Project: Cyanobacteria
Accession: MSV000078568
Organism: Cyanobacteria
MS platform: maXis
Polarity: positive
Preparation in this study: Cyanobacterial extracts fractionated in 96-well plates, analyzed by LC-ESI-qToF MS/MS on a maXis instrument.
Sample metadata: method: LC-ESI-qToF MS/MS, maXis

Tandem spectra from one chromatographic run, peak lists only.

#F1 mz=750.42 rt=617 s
M/Z,height
226.95,51
685.44,84
686.44,46
693.36,85
694.35,45
709.38,1000
710.38,565
711.38,490
712.38,263
713.38,42

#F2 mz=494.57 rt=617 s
M/Z,height
158.96,42
226.95,110
242.29,47
262.66,17
270.31,22
270.33,20
284.29,33
292.96,17
323.34,21
362.93,23
370.81,19
425.40,19
430.90,19
474.50,25
492.55,18
494.33,19
494.41,24
494.56,1000

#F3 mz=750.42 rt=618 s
M/Z,height
226.95,79
685.44,82
709.38,1000
710.38,487
711.38,496
712.38,188

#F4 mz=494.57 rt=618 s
M/Z,height
146.12,25
158.97,61
219.15,36
226.95,254
242.28,46
256.26,53
270.28,33
271.32,30
345.23,28
357.14,24
362.92,53
382.30,26
409.66,40
429.00,28
430.91,45
431.01,28
494.57,1000
494.72,30

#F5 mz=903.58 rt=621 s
M/Z,height
226.95,199
430.92,69
460.23,105
461.23,55
492.25,89
505.23,60
519.24,81
520.25,355
521.25,105
533.26,60
548.28,76
566.89,51
606.28,227
607.29,60
634.88,63
635.28,78
702.86,57
903.56,1000

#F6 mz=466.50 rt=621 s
M/Z,height
99.03,73
152.96,139
226.95,238
315.34,81
353.01,69
362.94,49
393.88,83
464.19,69
464.51,319
466.50,1000

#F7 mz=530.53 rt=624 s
M/Z,height
58.66,30
109.10,34
158.96,103
159.96,32
217.19,29
226.95,198
227.96,54
295.10,34
352.90,28
362.93,34
476.76,30
488.48,68
527.37,33
528.55,41
530.22,30
530.38,29
530.53,1000
530.74,35

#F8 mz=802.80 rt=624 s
M/Z,height
120.00,92
146.12,99
158.96,213
226.95,1000
311.30,76
362.93,379
364.92,82
430.92,179
447.28,94
498.90,273
500.32,74
530.89,80
566.89,112
634.88,138
702.86,90
736.68,83
739.66,90
787.51,92

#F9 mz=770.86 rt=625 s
M/Z,height
108.08,84
155.96,99
158.96,365
226.95,1000
227.95,121
228.96,92
291.91,77
309.03,79
345.17,90
362.93,298
430.91,402
498.90,560
499.91,137
566.89,384
634.88,196
702.85,167
766.54,75
767.23,84

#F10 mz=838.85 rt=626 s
M/Z,height
158.96,104
167.69,59
176.14,62
218.92,69
226.95,1000
228.96,81
294.94,158
362.93,157
430.91,254
462.86,66
498.90,97
566.89,194
634.88,115
702.70,61
702.86,226
770.84,59
838.58,66
838.66,80

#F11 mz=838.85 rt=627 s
M/Z,height
158.96,186
226.95,1000
227.95,153
238.67,78
297.00,97
313.13,84
353.09,78
362.93,396
430.92,234
431.92,78
498.90,141
566.89,430
634.88,139
702.86,310
703.85,110
704.89,87
770.85,128
838.85,128

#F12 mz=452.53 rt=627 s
M/Z,height
144.98,86
187.03,88
214.25,78
311.93,74
317.91,72
342.32,94
353.26,118
381.31,54
382.30,60
383.27,92
450.46,52
450.75,94
452.28,102
452.52,1000
452.59,96

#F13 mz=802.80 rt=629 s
M/Z,height
146.12,248
158.97,370
226.95,1000
270.99,90
294.95,82
319.22,80
338.35,101
352.84,80
362.93,286
430.91,338
431.92,90
442.31,109
498.54,90
498.91,208
510.59,90
566.90,116
587.32,95
702.86,97

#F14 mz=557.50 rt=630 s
M/Z,height
158.97,94
216.93,86
226.95,167
227.62,57
279.19,330
280.19,69
338.75,54
352.89,73
362.92,99
420.88,85
430.92,121
498.89,53
510.56,78
526.16,57
552.60,52
554.91,74
555.35,70
557.49,1000

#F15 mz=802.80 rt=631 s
M/Z,height
146.12,192
158.96,89
186.99,79
226.95,1000
264.13,113
283.94,105
294.94,166
313.18,98
329.26,81
362.93,294
363.93,81
430.91,506
498.90,205
530.84,83
566.89,105
589.45,85
656.58,81
770.86,109

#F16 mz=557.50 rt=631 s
M/Z,height
107.82,46
161.53,50
218.92,41
226.95,158
276.93,42
279.19,365
280.19,101
294.95,43
352.90,57
362.93,67
393.97,42
407.61,46
420.91,50
554.37,63
554.45,42
555.33,66
557.36,47
557.49,1000

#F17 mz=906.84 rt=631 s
M/Z,height
158.97,260
226.95,1000
294.93,171
362.92,273
430.91,313
460.22,172
492.25,161
498.91,209
505.22,180
520.25,462
521.25,227
547.27,179
549.28,141
634.88,164
702.86,267
770.85,174
903.56,487
904.56,439

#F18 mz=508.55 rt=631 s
M/Z,height
226.96,36
228.23,34
239.26,39
256.26,36
257.27,37
271.32,35
279.23,36
284.29,104
337.93,36
400.82,33
441.31,32
454.25,40
466.56,39
505.52,49
505.58,33
505.83,41
508.55,1000
508.67,48

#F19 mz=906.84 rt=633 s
M/Z,height
226.95,1000
294.94,186
362.93,493
430.92,280
459.21,124
498.90,298
520.25,342
521.26,122
566.89,171
606.28,167
608.30,124
634.87,534
702.86,680
703.87,181
770.85,450
771.85,131
903.56,907
904.57,650

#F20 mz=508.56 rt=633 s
M/Z,height
201.21,45
225.20,42
226.95,58
228.23,67
256.26,81
256.29,35
284.30,39
284.33,51
285.30,39
464.07,42
474.30,37
490.19,46
505.31,45
506.70,34
508.44,51
508.55,923
508.58,1000
508.92,35

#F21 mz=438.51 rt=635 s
M/Z,height
153.13,21
158.96,20
214.28,18
238.16,19
269.04,24
286.31,32
315.16,26
321.87,15
369.20,26
371.16,39
372.14,21
436.17,18
436.34,21
438.25,15
438.29,32
438.50,1000
438.81,20

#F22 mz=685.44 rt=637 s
M/Z,height
214.15,20
226.95,47
321.16,20
362.92,47
369.83,20
382.30,26
430.91,46
495.17,23
619.58,23
638.46,20
650.93,35
682.66,20
682.77,22
685.09,27
685.33,25
685.43,1000
685.57,28
685.74,20

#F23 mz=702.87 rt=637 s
M/Z,height
158.97,315
226.95,1000
227.96,54
233.04,41
294.94,90
346.16,44
362.92,209
363.93,99
428.66,48
430.91,561
432.92,83
498.90,84
499.92,49
501.72,41
566.89,141
634.88,75

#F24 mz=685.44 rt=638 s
M/Z,height
158.96,37
226.95,51
294.94,36
362.93,32
414.96,48
430.92,35
432.92,30
520.57,26
583.88,35
619.53,53
647.04,45
665.46,71
681.74,38
683.46,27
683.50,23
683.62,23
685.43,1000
685.68,34

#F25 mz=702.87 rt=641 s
M/Z,height
158.96,236
226.95,687
294.94,93
362.92,268
430.91,1000
431.92,41
432.92,94
498.90,235
566.88,210
634.87,67
700.54,50
702.86,75

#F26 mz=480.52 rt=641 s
M/Z,height
95.35,90
184.89,67
216.92,79
229.28,67
230.92,71
240.28,77
242.93,75
243.99,73
256.26,226
267.30,88
312.32,86
365.74,67
413.27,71
476.49,77
477.51,96
478.50,60
480.40,90
480.51,1000

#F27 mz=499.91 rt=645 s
M/Z,height
156.99,41
158.96,167
219.72,43
226.95,1000
227.95,63
255.29,46
294.94,83
362.93,232
363.00,41
363.93,41
430.91,106
431.93,41

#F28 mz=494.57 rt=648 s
M/Z,height
142.66,32
226.95,169
242.25,38
257.25,23
270.28,26
270.32,25
270.35,28
312.32,26
353.25,30
362.93,45
381.30,32
403.98,29
428.12,23
443.05,27
480.66,24
492.51,26
492.88,27
494.56,1000

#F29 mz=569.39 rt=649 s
M/Z,height
90.98,131
158.97,164
160.97,79
226.95,1000
227.95,145
254.30,97
282.32,153
294.94,157
296.93,74
362.92,645
363.93,117
430.91,419
498.91,93
522.57,76
524.88,91
566.59,117
566.88,84
569.38,879

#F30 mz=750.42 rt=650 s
M/Z,height
156.99,88
216.93,123
226.95,316
336.07,101
344.24,96
353.11,86
494.58,88
537.83,78
631.43,80
653.31,78
694.35,111
701.06,80
709.38,1000
710.38,439
711.38,361
712.38,273
735.45,96
746.84,96

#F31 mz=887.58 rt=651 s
M/Z,height
158.96,78
226.95,101
294.94,47
312.75,31
362.93,53
430.92,63
460.23,42
489.31,36
515.24,62
533.25,62
593.29,38
700.92,33
827.54,95
828.56,53
884.65,33
885.57,36
887.57,1000
887.70,38

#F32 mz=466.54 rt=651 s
M/Z,height
158.97,29
226.95,82
228.95,30
231.38,24
242.29,25
252.87,25
258.83,25
268.29,25
270.32,28
294.94,27
329.34,29
367.04,25
398.46,37
464.47,25
464.51,55
466.32,32
466.39,24
466.53,1000

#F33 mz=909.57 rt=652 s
M/Z,height
158.96,458
226.95,1000
227.96,153
362.93,266
430.91,156
498.90,314
517.25,137
566.89,139
566.92,187
576.28,177
634.87,292
662.31,158
702.86,170
770.85,237
838.83,120
905.56,601
907.82,115
909.55,271

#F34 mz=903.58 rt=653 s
M/Z,height
226.95,292
362.93,60
430.91,104
498.90,69
515.24,120
516.25,48
517.24,46
547.27,55
566.89,70
575.26,269
576.27,178
634.88,98
661.30,496
662.30,233
702.86,105
770.85,130
871.54,62
903.56,1000

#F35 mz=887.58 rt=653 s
M/Z,height
226.95,111
295.95,39
362.93,30
430.91,50
480.51,27
533.25,33
575.26,72
593.28,35
796.76,28
813.56,30
827.54,70
828.55,30
829.55,27
840.45,27
870.55,29
887.57,1000
887.78,33
887.85,31

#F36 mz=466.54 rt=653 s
M/Z,height
90.98,21
158.97,20
226.95,50
237.88,21
242.28,44
247.88,21
288.31,19
297.35,20
315.19,19
361.55,19
362.94,17
399.09,18
399.25,19
464.47,39
466.45,16
466.53,1000

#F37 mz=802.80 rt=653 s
M/Z,height
140.06,117
158.96,280
226.95,1000
289.90,85
362.92,225
363.93,101
380.22,99
430.91,337
437.18,85
498.90,151
499.90,96
509.55,99
509.58,89
522.61,101
598.43,110
638.86,89
756.51,89
800.90,122

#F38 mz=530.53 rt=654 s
M/Z,height
120.44,71
158.96,209
226.95,1000
228.95,75
284.84,73
295.99,79
351.55,93
362.93,144
430.92,91
454.52,85
527.35,73
527.52,83
528.33,73
528.51,106
528.55,197
528.89,98
530.41,104
530.53,953

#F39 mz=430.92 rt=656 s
M/Z,height
158.97,136
226.95,1000
227.95,104
294.94,41

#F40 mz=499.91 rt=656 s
M/Z,height
47.67,42
90.99,100
113.65,41
116.02,45
158.96,271
226.95,1000
227.95,95
228.96,44
233.13,45
294.94,71
295.94,45
362.93,292
377.76,42
430.91,71
469.20,43
496.66,47
497.54,48
498.32,41

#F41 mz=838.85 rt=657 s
M/Z,height
158.97,93
226.95,1000
227.00,61
227.96,79
362.92,204
430.91,523
498.91,128
566.89,443
566.96,69
567.89,67
568.90,100
634.88,247
635.88,72
702.86,235
703.86,82
770.85,128
771.86,83
838.83,99

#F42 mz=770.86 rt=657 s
M/Z,height
158.96,273
179.86,49
226.95,1000
227.95,71
231.93,46
294.94,105
362.93,255
363.93,50
376.77,52
430.91,359
473.08,46
498.90,332
499.90,84
566.88,215
634.87,238
660.80,46
702.85,88
702.89,59

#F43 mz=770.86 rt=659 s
M/Z,height
46.96,52
128.99,66
139.37,52
147.36,60
158.96,354
189.99,53
226.95,1000
227.95,67
236.13,53
272.05,56
294.95,61
362.92,252
417.03,61
430.91,277
431.92,67
498.90,281
566.89,188
634.87,239

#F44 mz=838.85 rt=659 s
M/Z,height
158.96,162
226.95,1000
294.94,97
362.93,179
430.91,121
498.90,89
566.89,309
568.90,55
583.24,50
634.88,181
702.86,232
703.86,45
703.90,69
770.84,107
838.87,45

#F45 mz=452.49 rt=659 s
M/Z,height
46.79,42
188.98,41
226.95,51
228.23,118
229.24,43
242.28,41
261.02,42
301.04,45
309.84,42
320.87,45
370.84,49
372.83,43
381.31,55
384.31,41
448.34,44
449.42,46
452.48,1000
452.51,619

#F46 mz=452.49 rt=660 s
M/Z,height
90.98,50
168.04,64
190.99,61
200.20,100
226.96,67
228.23,68
260.04,51
261.02,89
342.29,79
370.81,50
381.30,69
382.30,68
385.89,49
386.26,48
436.51,57
452.48,1000
452.52,875
452.64,66

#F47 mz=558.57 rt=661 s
M/Z,height
225.36,49
226.95,46
279.19,112
284.99,44
352.90,44
354.89,45
362.92,46
366.89,47
420.88,73
434.89,68
510.58,44
521.31,43
535.00,42
555.38,52
556.88,48
558.33,43
558.49,121
558.56,1000

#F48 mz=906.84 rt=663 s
M/Z,height
158.96,124
226.95,1000
227.95,133
294.94,154
362.93,476
430.91,236
498.90,153
515.24,122
566.88,216
575.26,221
576.27,135
634.88,424
661.30,228
702.86,238
770.85,318
903.57,493
904.57,561
906.57,118

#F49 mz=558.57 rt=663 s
M/Z,height
158.97,86
218.91,65
232.10,78
279.19,107
312.31,72
352.80,77
352.91,97
362.91,78
408.89,72
436.89,72
517.51,75
553.98,65
555.32,72
556.00,77
556.51,64
558.43,75
558.56,1000
558.65,144

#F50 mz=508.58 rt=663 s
M/Z,height
69.87,76
190.65,74
228.24,87
254.29,179
255.28,100
256.26,74
270.32,74
278.25,77
285.30,77
371.16,87
383.67,68
438.23,89
443.30,70
471.73,70
472.29,109
505.52,170
506.54,126
508.58,1000

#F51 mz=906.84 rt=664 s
M/Z,height
158.96,193
226.95,1000
362.92,248
430.91,348
498.90,176
515.24,152
520.26,270
566.88,221
575.26,182
576.27,178
634.88,347
661.30,247
662.30,178
702.86,181
770.86,251
771.85,149
903.56,534
904.57,456

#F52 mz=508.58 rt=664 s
M/Z,height
144.93,46
226.95,56
256.26,122
256.30,63
257.27,70
266.28,48
282.31,53
284.30,42
302.86,45
321.86,47
366.41,57
384.96,57
452.07,47
464.51,46
490.54,45
506.53,54
508.38,43
508.58,1000

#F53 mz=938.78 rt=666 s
M/Z,height
123.04,109
135.00,112
158.96,159
226.15,105
226.95,1000
277.19,102
362.93,219
364.93,112
420.90,128
430.91,417
498.88,157
566.89,326
621.47,109
634.88,212
702.85,367
770.86,109
804.87,114
838.89,116

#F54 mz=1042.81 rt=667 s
M/Z,height
158.97,183
226.95,1000
294.94,149
362.92,632
364.94,165
430.91,638
498.91,193
522.60,121
523.60,125
566.89,155
634.87,137
702.86,360
770.84,374
771.85,123
838.83,211
906.82,368
975.79,131
1042.81,231

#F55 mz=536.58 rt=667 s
M/Z,height
158.96,78
223.10,49
226.95,135
235.13,52
264.28,59
270.32,56
284.30,91
285.29,91
301.91,72
336.93,64
362.93,60
467.24,67
469.34,52
519.48,59
533.82,64
534.57,110
535.06,67
536.58,1000

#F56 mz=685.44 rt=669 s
M/Z,height
158.97,67
219.09,37
226.95,178
283.27,37
362.93,38
401.95,43
430.90,92
432.93,37
467.54,48
471.93,63
536.59,52
556.94,51
566.89,50
598.40,54
683.84,44
685.32,42
685.43,1000
685.68,44

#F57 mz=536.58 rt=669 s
M/Z,height
117.07,54
146.12,59
147.11,50
226.25,55
226.95,103
256.26,109
258.28,50
268.30,59
284.29,153
285.30,98
285.85,60
312.32,51
492.55,81
520.56,57
533.84,62
534.55,65
534.58,72
536.58,1000

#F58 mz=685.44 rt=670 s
M/Z,height
158.97,53
174.94,47
175.15,49
226.95,145
244.02,57
253.87,52
264.20,50
301.18,69
310.91,49
318.07,50
353.00,59
414.84,50
617.53,49
635.88,59
658.81,47
683.55,50
683.66,54
685.43,1000

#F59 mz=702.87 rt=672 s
M/Z,height
90.98,56
158.96,392
160.97,53
226.47,64
226.95,999
294.93,110
362.93,333
430.91,1000
431.92,81
432.92,133
437.19,50
447.30,56
472.89,50
498.90,225
566.89,167
631.40,59
634.87,89
702.87,103

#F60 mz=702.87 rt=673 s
M/Z,height
96.11,43
158.96,379
160.99,42
223.12,45
226.95,1000
294.94,90
345.72,41
362.93,246
430.91,604
431.91,84
466.54,51
498.90,239
498.96,42
499.91,44
566.89,108
576.88,43
633.16,42
634.87,86
